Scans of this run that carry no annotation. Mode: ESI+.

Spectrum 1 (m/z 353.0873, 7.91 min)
Intense, above 30% of base peak: 251.092,269.102
Moderate, 5-30%: 239.091,339.072
Faint, below 5%: 72.080,227.019,251.122,285.067,303.078,339.220

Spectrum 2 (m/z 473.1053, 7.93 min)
Intense, above 30% of base peak: 175.033,176.037
Moderate, 5-30%: 404.140
Faint, below 5%: 386.132

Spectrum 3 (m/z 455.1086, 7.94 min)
Intense, above 30% of base peak: 258.040,294.061,299.067,325.046,343.056,370.093,411.119,455.109
Moderate, 5-30%: 175.034,192.032,197.020,209.009,223.000,227.020,232.025,240.030,245.031,250.035,250.994,259.075,268.046,272.020,277.085,281.057,282.042,344.077,345.062,352.083,361.060,393.109,394.092,412.105,420.080,429.116
Faint, below 5%: 142.017,276.050

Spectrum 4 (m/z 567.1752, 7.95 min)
Intense, above 30% of base peak: 259.075,277.085
Moderate, 5-30%: 142.017,160.027,192.032,206.048,260.058,344.127
Faint, below 5%: 97.991,116.001,210.043,224.058,303.064,345.111,395.127,479.195,567.174

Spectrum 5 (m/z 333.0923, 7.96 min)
Intense, above 30% of base peak: 202.070,219.097,220.081,261.107,279.118
Moderate, 5-30%: 144.080,237.108,238.091,243.097,289.101
Faint, below 5%: 56.964,91.054,143.066,172.045,215.051,234.097,276.099

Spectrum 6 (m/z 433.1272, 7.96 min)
Intense, above 30% of base peak: 97.991,259.075,277.085
Moderate, 5-30%: 73.046,91.057,98.983,116.001,134.012,149.022,175.034,188.037,192.096,206.048,218.048,224.060,236.058,249.053,260.059,313.061,317.932,321.075,331.074,397.400,401.037,419.053

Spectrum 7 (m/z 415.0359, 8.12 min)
Intense, above 30% of base peak: 73.046,91.056,344.975
Moderate, 5-30%: 313.203,326.966,331.214,415.035
Faint, below 5%: 61.010,105.072,295.194

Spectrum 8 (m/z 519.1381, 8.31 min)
Intense, above 30% of base peak: 167.054,299.061
Moderate, 5-30%: 73.046,91.057,149.044,225.042,239.094,281.050,283.029,344.975,359.027,415.035
Faint, below 5%: 223.063

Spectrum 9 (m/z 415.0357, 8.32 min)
Intense, above 30% of base peak: 73.046,91.057,344.975
Moderate, 5-30%: 313.203,326.965,331.213,415.036
Faint, below 5%: 61.010

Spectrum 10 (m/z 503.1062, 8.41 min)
Intense, above 30% of base peak: 73.046,91.057,149.044,167.055,299.061,300.061,345.976
Moderate, 5-30%: 74.046,150.045,168.055,232.984,239.095,240.094,281.049,282.050,283.029,284.032,344.975,359.028,360.030,416.037
Faint, below 5%: 62.087,221.084

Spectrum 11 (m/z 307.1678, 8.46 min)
Intense, above 30% of base peak: 60.080,183.050
Moderate, 5-30%: 197.065,201.060,247.012,279.038
Faint, below 5%: 165.039,261.028

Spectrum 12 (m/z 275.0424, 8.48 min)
Intense, above 30% of base peak: 183.050,247.012
Moderate, 5-30%: 165.039,168.026,197.065,201.060,261.028
Faint, below 5%: 229.001,265.022

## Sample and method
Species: Homo sapiens
MS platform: Orbitrap Fusion Lumos
Extract: cold ethanol protein precipitation
Material: plasma (NIST RM 8231 suite)
Method: C18 HSS T3, positive mode
Group: suite 1 material C
Dataset: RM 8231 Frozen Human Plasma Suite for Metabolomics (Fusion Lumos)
